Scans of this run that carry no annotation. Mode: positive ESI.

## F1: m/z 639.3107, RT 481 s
337.0241;0.03 / 338.0278;0.03 / 339.0277;0.02 / 359.1491;0.03 / 393.0855;0.06 / 394.0897;0.10 / 395.0921;0.07 / 471.1262;0.03 / 525.1752;0.03 / 526.1844;0.15 / 527.1856;0.34 / 582.2449;0.24 / 583.2484;1.00 / 639.3158;0.16

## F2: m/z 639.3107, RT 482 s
359.0957;0.20 / 527.1570;0.03 / 581.1595;0.02 / 582.2492;0.24 / 583.2251;1.00

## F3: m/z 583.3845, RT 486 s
104.1067;0.03 / 133.0857;0.38 / 163.1112;0.03 / 177.1120;0.10 / 219.1741;1.00 / 303.2165;0.06 / 304.2174;0.09 / 322.2297;0.02 / 325.2100;0.04 / 371.2262;0.04 / 527.1857;0.06

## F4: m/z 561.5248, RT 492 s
198.1371;0.10 / 245.2032;0.06 / 246.2992;0.10 / 247.3049;0.02 / 263.2657;0.08 / 264.2035;0.15 / 265.2351;0.08 / 280.2747;0.53 / 281.2327;1.00 / 282.2160;0.55 / 338.1994;0.02 / 376.2335;0.02 / 476.2628;0.03 / 524.7737;0.03 / 542.6481;0.04 / 543.5225;0.09 / 544.3401;0.02

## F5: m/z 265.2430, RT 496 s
81.0961;0.07 / 82.1163;0.05 / 95.1232;0.09 / 96.0663;0.08 / 109.0920;0.11 / 110.1058;0.08 / 122.1628;0.06 / 123.1278;0.09 / 124.0842;0.08 / 136.0734;0.08 / 137.1211;0.07 / 138.1850;0.07 / 148.1951;0.05 / 149.1272;0.07 / 150.1286;0.12 / 151.1272;0.05 / 164.1454;0.11 / 165.1806;0.05 / 176.1783;0.06 / 190.1803;0.06 / 246.2440;1.00 / 247.1964;0.17

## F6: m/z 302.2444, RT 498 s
302.1438;0.10 / 302.2456;1.00 / 302.3082;0.05 / 302.3507;0.01

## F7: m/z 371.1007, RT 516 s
149.0447;0.06 / 266.9987;0.95 / 268.9781;0.04 / 281.0510;0.13 / 285.0094;0.92 / 299.0614;0.05 / 339.0381;0.05 / 355.0698;1.00

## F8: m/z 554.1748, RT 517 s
255.3162;0.07 / 274.9108;0.08 / 295.0949;0.08 / 313.3101;0.06 / 327.1831;0.07 / 355.3021;0.09 / 371.0508;1.00 / 468.9825;0.26 / 469.9723;0.11 / 472.2147;0.10 / 491.1815;0.13 / 493.3217;0.11 / 494.1905;0.40 / 495.4993;0.13 / 496.2394;0.16 / 511.2597;0.10 / 519.2087;0.25 / 528.1041;0.12 / 535.3331;0.10 / 536.3010;0.40 / 537.3195;0.83 / 547.1612;0.07

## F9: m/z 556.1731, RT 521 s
127.1662;0.45 / 133.0856;1.00 / 199.2184;0.46 / 285.1001;0.36 / 285.1158;0.38 / 346.9947;0.42 / 359.1482;0.43 / 364.0734;0.37 / 461.7213;0.41 / 502.5611;0.47

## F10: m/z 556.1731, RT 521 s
313.1507;0.05 / 371.1545;0.45 / 372.1775;0.11 / 373.1549;0.23 / 413.8715;0.05 / 466.4547;0.05 / 470.2630;0.06 / 471.3459;0.15 / 474.0952;0.08 / 483.0940;0.06 / 493.2064;0.07 / 495.9221;0.24 / 497.1741;0.17 / 498.3503;0.16 / 511.9554;0.11 / 517.7659;0.05 / 520.1874;0.09 / 524.6483;0.10 / 537.4391;0.17 / 538.5235;0.46 / 539.4614;1.00 / 548.2752;0.06

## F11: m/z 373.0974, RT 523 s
107.0173;0.02 / 123.0785;0.04 / 149.0458;0.03 / 238.2982;0.03 / 266.9982;0.18 / 267.9995;0.11 / 268.9958;0.71 / 270.9762;0.04 / 283.0481;0.13 / 283.2633;0.27 / 285.0099;0.18 / 286.0087;0.09 / 287.0063;0.82 / 304.7876;0.02 / 341.0385;0.06 / 357.0672;1.00

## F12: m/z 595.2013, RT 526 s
317.0708;0.30 / 338.2537;0.69 / 339.2234;0.20 / 466.4108;0.13 / 509.4871;0.12 / 510.1814;0.19 / 510.9242;0.15 / 513.0958;0.39 / 519.1489;0.11 / 534.4534;0.12 / 535.2312;0.59 / 536.3436;0.27 / 537.1874;0.50 / 549.5051;0.13 / 550.8865;0.12 / 551.7008;0.12 / 559.3793;0.14 / 568.0050;0.10 / 576.6941;0.53 / 577.5132;1.00 / 578.2427;0.12 / 587.0455;0.12

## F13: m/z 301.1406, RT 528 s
245.0785;0.01 / 301.1416;1.00

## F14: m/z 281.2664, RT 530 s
135.1144;0.02 / 137.1789;0.02 / 142.1011;0.03 / 149.1403;0.03 / 156.1403;0.03 / 161.1378;0.02 / 165.1560;0.03 / 179.2060;0.03 / 184.1526;0.03 / 198.1788;0.02 / 221.2816;0.03 / 245.2172;0.42 / 246.2224;0.24 / 263.2389;1.00 / 264.2198;0.53

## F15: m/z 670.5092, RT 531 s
283.2224;0.40 / 415.2377;0.03 / 613.3553;0.04 / 614.3071;0.33 / 653.4651;1.00

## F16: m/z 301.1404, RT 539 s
245.0784;0.01 / 301.1415;1.00

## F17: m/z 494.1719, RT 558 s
277.2263;0.04 / 283.1698;0.03 / 293.1526;0.03 / 295.3086;0.10 / 309.2960;0.04 / 325.1836;0.05 / 338.1423;0.03 / 362.3510;0.04 / 409.1021;0.17 / 412.2968;0.05 / 421.4413;0.05 / 433.3500;0.04 / 434.2061;0.04 / 435.3127;0.09 / 436.2638;0.05 / 445.0712;1.00 / 455.7998;0.03 / 457.8940;0.03 / 475.3323;0.26 / 476.2996;0.53 / 477.2976;0.47 / 478.6862;0.03

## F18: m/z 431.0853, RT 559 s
341.1063;0.33 / 342.0582;0.70 / 342.9736;1.00 / 358.9714;0.04 / 359.9897;0.09 / 360.9874;0.13

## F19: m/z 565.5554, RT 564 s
265.3174;0.03 / 266.2093;0.04 / 282.2597;0.63 / 283.2840;1.00 / 284.2903;0.63 / 453.1834;0.02 / 509.2430;0.11 / 548.4364;0.03

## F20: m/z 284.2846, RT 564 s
114.1261;0.02 / 142.1519;0.02 / 150.1672;0.03 / 152.1699;0.02 / 157.1691;0.02 / 164.1961;0.03 / 171.1689;0.02 / 178.1902;0.03 / 185.2032;0.03 / 192.1989;0.02 / 199.1977;0.03 / 213.2118;0.03 / 227.2237;0.03 / 248.2447;0.64 / 266.2522;1.00 / 267.2003;0.03

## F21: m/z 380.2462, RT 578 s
98.9751;0.08 / 320.2260;0.60 / 338.2363;0.13 / 380.2472;1.00

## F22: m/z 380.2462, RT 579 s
320.2407;1.00 / 321.2838;0.10 / 322.0816;0.03 / 323.3676;0.06 / 324.3329;0.02 / 338.3488;0.06 / 362.3101;0.19 / 363.2538;0.03

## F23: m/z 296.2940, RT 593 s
81.0202;0.06 / 97.1134;0.06 / 100.1332;0.07 / 111.0794;0.07 / 114.1192;0.15 / 135.1084;0.06 / 142.1210;0.39 / 149.1852;0.08 / 156.1361;0.36 / 170.1667;0.39 / 184.1734;0.37 / 198.1458;0.39 / 212.1734;0.36 / 226.2012;0.35 / 240.2252;0.36 / 247.2368;1.00 / 254.3066;0.11 / 261.3234;0.07 / 264.2679;0.05 / 265.2486;0.88 / 278.2758;0.12 / 279.3260;0.26

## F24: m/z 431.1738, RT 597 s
129.0507;0.02 / 161.0078;0.84 / 179.0163;0.20 / 215.1146;0.02 / 224.9794;0.42 / 243.0764;0.06 / 255.1115;0.06 / 271.2137;0.04 / 279.1317;0.06 / 281.1670;0.03 / 311.3110;0.24 / 312.2905;0.06 / 319.0154;0.40 / 320.8960;0.10 / 335.1905;0.17 / 342.1614;0.03 / 343.0782;0.14 / 357.1395;0.04 / 371.1596;0.03 / 375.0866;1.00 / 395.2267;0.03 / 413.2879;0.07

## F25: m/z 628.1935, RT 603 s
223.0632;0.34 / 346.9904;0.08 / 354.9954;0.34 / 371.0556;1.00 / 415.3329;0.39 / 445.0936;0.44 / 489.5605;0.07 / 543.2071;0.39 / 545.9471;0.19 / 552.3666;0.11 / 561.9400;0.08 / 567.7090;0.07 / 568.4806;0.11 / 569.7360;0.31 / 570.8323;0.08 / 584.7925;0.08 / 592.3072;0.18 / 593.1929;0.39 / 609.9279;0.27 / 610.5670;0.55 / 611.5173;0.79 / 612.4109;0.09

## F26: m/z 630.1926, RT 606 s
222.9172;0.18 / 225.1228;0.29 / 371.1705;0.17 / 372.1689;0.27 / 373.1176;0.91 / 445.1630;0.13 / 447.2222;0.26 / 455.3673;0.16 / 482.4411;0.18 / 507.4318;0.78 / 510.3977;0.63 / 518.0823;0.13 / 545.0470;0.59 / 547.9801;0.24 / 567.9646;0.13 / 569.3915;0.19 / 571.6740;0.56 / 594.1397;0.16 / 595.1527;0.31 / 611.9773;0.30 / 612.6857;1.00 / 613.5349;0.54

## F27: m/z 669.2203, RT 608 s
298.3578;0.36 / 447.0698;0.19 / 480.5137;0.16 / 539.7314;0.16 / 569.5381;0.20 / 582.4585;1.00 / 583.7858;0.50 / 584.5067;0.32 / 586.9545;0.55 / 609.2615;0.35 / 610.9860;0.64 / 611.6470;0.37 / 613.2355;0.27 / 624.3761;0.27 / 625.2250;0.28 / 626.2352;0.22 / 633.2684;0.32 / 639.0929;0.12 / 643.8564;0.13 / 650.7490;0.34 / 651.6608;0.56 / 653.1167;0.18

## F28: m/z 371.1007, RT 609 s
149.0447;0.07 / 266.9988;0.93 / 268.9772;0.04 / 281.0510;0.13 / 285.0095;0.98 / 299.0610;0.05 / 339.0378;0.04 / 355.0698;1.00

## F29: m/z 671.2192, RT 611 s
309.2493;0.20 / 339.0946;0.24 / 439.2727;0.25 / 449.0731;0.46 / 493.2762;0.21 / 551.3445;0.27 / 555.4974;0.24 / 584.4579;0.44 / 586.0654;0.65 / 586.8331;0.53 / 589.3473;0.29 / 611.3345;0.85 / 612.6036;0.40 / 613.3375;0.55 / 622.3734;0.26 / 627.1912;0.32 / 628.4267;0.43 / 629.4268;0.31 / 635.1558;0.83 / 652.6246;0.20 / 653.5005;1.00 / 654.5738;0.61

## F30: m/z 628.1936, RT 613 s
207.0014;0.04 / 223.1325;0.19 / 225.0689;0.05 / 355.1236;0.20 / 371.0793;1.00 / 389.1105;0.05 / 415.2324;0.17 / 429.1373;0.06 / 445.2305;0.27 / 543.0971;0.07 / 565.2471;0.05 / 567.5731;0.09 / 568.2354;0.07 / 570.1213;0.09 / 579.6309;0.04 / 590.2330;0.04 / 593.1481;0.23 / 610.0333;0.10 / 610.9481;0.22 / 611.6513;0.20 / 618.9479;0.06 / 620.1642;0.10

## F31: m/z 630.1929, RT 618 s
357.2228;0.15 / 372.8210;0.09 / 377.2263;0.15 / 396.3154;0.09 / 416.3295;0.20 / 472.9389;0.10 / 508.0983;0.10 / 544.9825;0.60 / 545.8590;0.14 / 548.0358;0.18 / 548.8198;0.17 / 569.9385;0.28 / 570.8704;0.15 / 572.0606;0.52 / 585.6750;0.18 / 586.4886;0.18 / 594.3470;0.19 / 600.0737;0.23 / 607.6160;0.11 / 611.4492;0.23 / 612.4652;1.00 / 613.6374;0.14

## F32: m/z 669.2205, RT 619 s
280.2053;0.15 / 347.2927;0.18 / 354.2727;0.12 / 362.9692;0.13 / 513.5086;0.15 / 584.1523;0.87 / 585.0260;0.39 / 587.1709;0.34 / 606.3604;0.32 / 609.2824;0.49 / 610.5342;0.55 / 611.5670;0.96 / 623.6688;0.12 / 624.8632;0.19 / 627.3618;0.17 / 633.1205;0.30 / 633.7441;0.14 / 643.0744;0.26 / 650.5078;0.57 / 651.4874;1.00 / 652.5443;0.52 / 660.4548;0.13

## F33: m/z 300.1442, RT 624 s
124.9766;0.07 / 132.9498;0.13 / 156.9305;0.11 / 198.9978;0.08 / 212.1761;0.09 / 215.0729;0.07 / 227.2061;0.13 / 228.1847;0.09 / 229.2310;0.06 / 240.2758;0.61 / 241.0402;0.22 / 242.0185;0.26 / 243.2509;0.06 / 250.1195;0.07 / 253.1840;0.20 / 255.1562;0.33 / 258.2188;0.14 / 258.9762;0.10 / 265.0652;0.14 / 282.0555;0.99 / 283.1051;1.00 / 284.2717;0.41

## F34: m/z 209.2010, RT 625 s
139.1313;0.16 / 149.0170;1.00 / 166.1463;0.03 / 167.0137;0.50 / 182.1796;0.12 / 191.0693;0.93

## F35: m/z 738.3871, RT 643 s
302.1585;0.06 / 465.4305;0.06 / 520.2906;0.18 / 548.3016;0.66 / 549.4380;0.07 / 628.0189;0.04 / 652.9380;0.12 / 653.8710;0.12 / 656.1077;0.04 / 657.0112;0.05 / 669.9919;0.04 / 677.6991;0.11 / 678.4814;0.06 / 679.7583;0.08 / 680.5762;0.12 / 693.0954;0.04 / 694.0131;0.06 / 702.5653;0.07 / 720.2463;0.17 / 721.0174;0.07 / 721.6451;0.11 / 738.3945;1.00

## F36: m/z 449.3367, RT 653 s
141.1725;0.16 / 242.7845;0.31 / 290.1600;0.14 / 305.1523;0.16 / 308.9823;0.29 / 313.3016;0.12 / 363.8044;0.17 / 364.8470;0.22 / 366.9084;0.19 / 389.1441;0.50 / 390.0518;0.14 / 390.9771;0.64 / 404.2532;0.15 / 405.1485;0.20 / 407.1905;0.13 / 408.2278;0.12 / 413.3151;0.14 / 414.1888;0.12 / 430.3167;0.16 / 431.2765;0.76 / 432.2390;0.26 / 449.3427;1.00

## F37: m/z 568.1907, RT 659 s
147.0653;0.09 / 149.0448;0.16 / 163.0622;0.03 / 176.1066;0.03 / 207.0311;0.05 / 223.0634;0.34 / 225.0439;0.05 / 237.0791;0.86 / 266.9986;0.20 / 281.0511;0.76 / 285.0096;0.15 / 299.0616;0.29 / 311.2858;0.04 / 340.7188;0.03 / 341.0167;0.15 / 355.0697;1.00 / 359.0273;0.05 / 415.0375;0.17

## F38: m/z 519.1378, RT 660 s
147.0655;0.25 / 149.0448;0.41 / 207.0309;0.02 / 221.0841;0.14 / 223.0631;0.06 / 225.0434;0.05 / 239.0936;0.03 / 281.0510;1.00 / 299.0617;0.42 / 326.9659;0.24 / 341.0182;0.12 / 344.9765;0.17 / 359.0289;0.07 / 415.0366;0.19

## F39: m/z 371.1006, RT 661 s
149.0447;0.07 / 266.9988;0.96 / 268.9777;0.05 / 281.0510;0.14 / 285.0094;0.97 / 299.0618;0.06 / 339.0379;0.05 / 355.0698;1.00

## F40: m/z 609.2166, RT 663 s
98.0652;0.02 / 126.9751;0.03 / 132.9633;0.02 / 160.0332;0.02 / 227.0693;0.03 / 323.2255;0.90 / 324.2288;1.00 / 325.2322;0.14 / 341.2365;0.13 / 342.2399;0.13 / 356.2302;0.03 / 368.9460;0.02 / 445.3093;0.02 / 539.1874;0.02 / 578.0627;0.02

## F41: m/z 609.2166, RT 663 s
309.2645;0.02 / 323.2263;0.95 / 324.1770;1.00 / 325.2527;0.16 / 341.2283;0.04 / 342.2800;0.05 / 387.1081;0.03 / 469.2884;0.02 / 506.1004;0.02 / 527.1091;0.03 / 548.4051;0.03 / 549.2985;0.03 / 551.2805;0.04 / 590.4738;0.03 / 591.4096;0.18 / 592.5333;0.05

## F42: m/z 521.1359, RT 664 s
281.0694;0.20 / 282.0709;0.10 / 283.0861;0.27 / 298.9975;0.05 / 301.1063;0.05 / 502.5957;0.03 / 503.5710;0.04 / 505.0897;1.00

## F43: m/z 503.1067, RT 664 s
147.0656;0.43 / 149.0448;0.71 / 167.0554;0.05 / 221.0843;0.25 / 239.0949;0.05 / 281.0510;1.00 / 299.0617;0.41 / 326.9659;0.35 / 341.0176;0.24 / 344.9764;0.25 / 359.0285;0.11 / 399.0056;0.02 / 415.0367;0.45

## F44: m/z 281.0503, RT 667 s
108.9903;0.03 / 114.0426;0.03 / 137.1557;0.03 / 149.1024;0.07 / 150.0554;0.07 / 151.1858;0.06 / 165.2023;0.07 / 179.1573;0.04 / 206.1522;0.23 / 207.1225;0.36 / 219.1176;0.03 / 220.8013;0.02 / 223.2613;0.03 / 237.1434;0.02 / 245.2487;0.45 / 246.1600;0.13 / 263.2563;1.00 / 264.2451;0.31 / 265.1615;0.04 / 267.0336;0.07

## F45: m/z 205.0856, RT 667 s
149.0536;1.00 / 187.1532;0.03 / 193.9680;0.20 / 195.1023;0.20 / 196.1330;0.03

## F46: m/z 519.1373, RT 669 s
103.8659;0.03 / 110.1011;0.03 / 142.8653;0.03 / 147.0654;0.30 / 147.8763;0.03 / 149.0447;0.47 / 164.1585;0.03 / 221.0832;0.13 / 223.0651;0.05 / 281.0508;1.00 / 289.7652;0.03 / 299.0615;0.43 / 326.9665;0.23 / 341.0164;0.16 / 344.9767;0.17 / 348.6632;0.03 / 415.0371;0.18

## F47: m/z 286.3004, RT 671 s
88.1388;0.09 / 102.1365;0.08 / 284.6630;1.00

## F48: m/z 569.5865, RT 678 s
284.2695;0.53 / 285.2802;1.00 / 286.2739;0.52 / 338.2570;0.07 / 339.3377;0.11 / 430.3603;0.03 / 431.4195;0.05 / 476.3880;0.11 / 477.3411;0.42 / 551.3837;0.06 / 552.4105;0.04

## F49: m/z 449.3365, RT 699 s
141.1163;0.11 / 243.0552;0.10 / 290.2246;0.30 / 291.1635;0.22 / 309.2075;0.15 / 341.3830;0.17 / 364.0255;0.22 / 364.9410;0.15 / 366.9601;0.18 / 389.2230;0.56 / 391.1281;0.37 / 392.1266;0.21 / 393.2003;0.92 / 403.2755;0.09 / 405.1484;0.25 / 405.9201;0.12 / 413.2018;0.23 / 419.3084;0.10 / 430.3692;0.22 / 431.3690;1.00 / 432.3060;0.37 / 433.1335;0.19

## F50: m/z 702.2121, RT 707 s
133.0854;0.05 / 142.0715;0.04 / 145.0424;0.03 / 149.0451;0.09 / 178.2148;0.04 / 207.0347;0.04 / 223.0635;0.29 / 256.7117;0.03 / 266.9983;0.14 / 271.9901;0.03 / 281.0507;0.35 / 285.0089;0.21 / 299.0613;0.14 / 341.0174;0.44 / 353.9244;0.03 / 355.0699;1.00 / 359.0293;0.17 / 409.9247;0.04 / 429.0855;0.06 / 464.8511;0.03 / 465.1580;0.04

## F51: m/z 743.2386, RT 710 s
521.1394;0.43 / 524.2681;0.63 / 564.3641;0.41 / 607.0619;0.29 / 623.4750;0.29 / 658.0622;0.98 / 658.9226;0.64 / 660.3863;0.40 / 661.2017;0.36 / 672.0803;0.26 / 681.0780;0.46 / 682.7922;0.95 / 683.5707;0.69 / 684.6267;0.79 / 685.4461;0.82 / 687.3530;0.27 / 698.7115;0.68 / 708.5665;0.48 / 716.6289;0.57 / 724.7856;0.78 / 725.4954;1.00 / 726.7059;0.83

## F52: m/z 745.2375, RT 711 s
331.2316;0.13 / 374.9954;0.22 / 518.5487;0.15 / 548.1511;0.16 / 602.7314;0.14 / 626.9659;0.24 / 647.1044;0.22 / 656.0736;0.12 / 660.0721;0.57 / 660.8784;0.32 / 684.5571;0.41 / 685.4956;0.63 / 686.7770;0.56 / 687.6205;0.17 / 689.2650;0.36 / 701.2388;0.21 / 709.3245;0.17 / 717.4535;0.28 / 726.1620;0.23 / 726.9713;0.59 / 727.5969;1.00 / 728.5291;0.29

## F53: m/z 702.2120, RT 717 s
101.9039;0.03 / 149.0452;0.11 / 207.0325;0.06 / 219.1482;0.03 / 223.0636;0.25 / 225.0440;0.05 / 259.8646;0.05 / 266.9988;0.11 / 281.0510;0.29 / 285.0087;0.12 / 341.0175;0.37 / 355.0701;1.00 / 359.0285;0.18 / 360.2357;0.04 / 429.0893;0.11 / 455.2765;0.04 / 511.3926;0.04 / 595.6078;0.04 / 597.8143;0.04 / 644.2957;0.30

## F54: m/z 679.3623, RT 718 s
500.4829;0.03 / 551.3541;0.02 / 560.4160;0.04 / 593.9871;0.04 / 595.2221;0.03 / 596.2173;0.05 / 619.4579;0.04 / 620.5785;0.08 / 621.3752;1.00 / 622.4940;0.13 / 623.6226;0.03 / 639.4194;0.03 / 643.3337;0.06 / 644.4675;0.02 / 652.7986;0.03 / 660.9145;0.02 / 661.6977;0.14 / 662.5967;0.32 / 663.7059;0.07 / 668.9546;0.03 / 671.9166;0.02 / 677.5593;0.03

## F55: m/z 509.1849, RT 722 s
223.0399;0.13 / 237.0721;0.04 / 238.0535;0.04 / 279.0993;0.08 / 397.0203;0.05 / 453.0815;1.00 / 453.8196;0.02 / 460.0873;0.19

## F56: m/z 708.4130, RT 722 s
209.2142;0.03 / 341.2132;0.03 / 464.3151;0.03 / 496.3478;0.04 / 524.8051;0.03 / 586.4360;0.04 / 587.5474;0.02 / 621.2299;0.43 / 622.3654;1.00 / 645.7915;0.02 / 652.4516;0.03 / 657.3911;0.05 / 660.3413;0.08 / 664.3295;0.04 / 668.7908;0.06 / 678.1552;0.02 / 686.1571;0.08 / 690.1484;0.02 / 690.9585;0.05

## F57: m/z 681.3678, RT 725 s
262.2268;0.03 / 500.5094;0.06 / 566.4348;0.02 / 596.1951;0.05 / 607.2440;0.02 / 621.3555;0.46 / 622.3976;1.00 / 623.5643;0.03 / 624.3340;0.04 / 625.3768;0.23 / 639.3635;0.12 / 646.2882;0.05 / 662.1151;0.02 / 662.7823;0.03 / 663.5971;0.07 / 664.5583;0.03 / 673.0941;0.03

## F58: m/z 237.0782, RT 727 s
136.9884;0.07 / 141.1774;0.07 / 145.0718;0.13 / 147.0723;0.07 / 152.0613;0.06 / 169.0684;0.11 / 172.1674;0.16 / 179.0999;0.21 / 189.0299;0.06 / 191.2334;0.08 / 206.9347;0.07 / 214.2230;0.09 / 219.1868;1.00 / 221.0346;0.08

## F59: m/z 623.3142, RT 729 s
147.1168;0.04 / 148.1200;0.02 / 189.1634;0.02 / 190.1670;0.01 / 223.0522;0.01 / 239.0461;0.01 / 244.9968;0.04 / 295.1088;0.02 / 296.1130;0.02 / 321.0289;0.01 / 322.0319;0.01 / 352.1751;0.01 / 377.0910;0.04 / 378.0945;0.04 / 379.0973;0.01 / 433.1537;0.20 / 434.1566;0.34 / 435.1592;0.12 / 510.1843;0.01 / 566.2506;0.01 / 567.2542;0.01 / 623.3161;1.00

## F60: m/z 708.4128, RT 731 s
488.8566;0.13 / 490.3419;0.08 / 517.8594;0.08 / 554.4744;0.08 / 566.2307;0.08 / 587.6211;0.10 / 607.6351;0.17 / 621.4568;0.77 / 622.4231;1.00 / 623.3629;0.21 / 626.0254;0.21 / 631.5605;0.12 / 636.1661;0.09 / 639.4457;0.08 / 648.3741;0.09 / 664.4455;0.09 / 672.4614;0.12 / 673.3430;0.09 / 681.9690;0.14 / 689.5207;0.09 / 690.6844;0.29 / 691.7106;0.13

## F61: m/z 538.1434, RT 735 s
256.1695;0.03 / 281.2178;0.06 / 299.1634;0.04 / 419.8914;0.04 / 421.9841;0.03 / 438.2234;0.02 / 452.8886;0.09 / 455.6790;0.03 / 456.6715;0.03 / 477.2772;0.14 / 478.1934;0.05 / 479.3263;0.09 / 480.1894;0.05 / 482.1864;0.02 / 493.9621;0.04 / 501.9816;0.02 / 505.0662;0.07 / 519.3970;0.06 / 520.5015;0.37 / 521.1150;1.00

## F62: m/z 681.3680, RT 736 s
262.2236;0.43 / 500.3896;0.61 / 501.5537;0.40 / 518.7125;0.12 / 565.1265;0.12 / 595.8738;0.40 / 596.8395;0.18 / 599.0234;0.28 / 608.9136;0.11 / 614.6362;0.11 / 618.4054;0.11 / 620.5750;0.15 / 621.4094;0.45 / 622.3622;0.44 / 623.1865;0.33 / 636.9572;0.11 / 637.9822;0.13 / 645.3066;0.15 / 662.6937;0.16 / 663.5177;1.00 / 664.5939;0.18 / 673.1456;0.10

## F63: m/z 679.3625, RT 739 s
309.3140;0.06 / 404.0263;0.05 / 490.3859;0.06 / 491.3087;0.05 / 537.4111;0.12 / 539.1342;0.04 / 563.2910;0.08 / 577.9926;0.05 / 591.2536;0.07 / 594.1191;0.15 / 597.0713;0.07 / 606.2450;0.04 / 619.3699;0.14 / 621.2486;0.26 / 632.6097;0.04 / 635.1071;0.11 / 638.2529;0.04 / 643.4636;0.16 / 644.6139;0.04 / 649.2918;0.11 / 661.5811;0.62 / 662.5118;1.00

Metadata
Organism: Homo sapiens
Preparation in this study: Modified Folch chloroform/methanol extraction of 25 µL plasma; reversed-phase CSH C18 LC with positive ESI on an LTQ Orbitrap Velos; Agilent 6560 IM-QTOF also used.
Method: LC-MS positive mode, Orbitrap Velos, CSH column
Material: plasma
Extract: modified Folch chloroform/methanol
Title: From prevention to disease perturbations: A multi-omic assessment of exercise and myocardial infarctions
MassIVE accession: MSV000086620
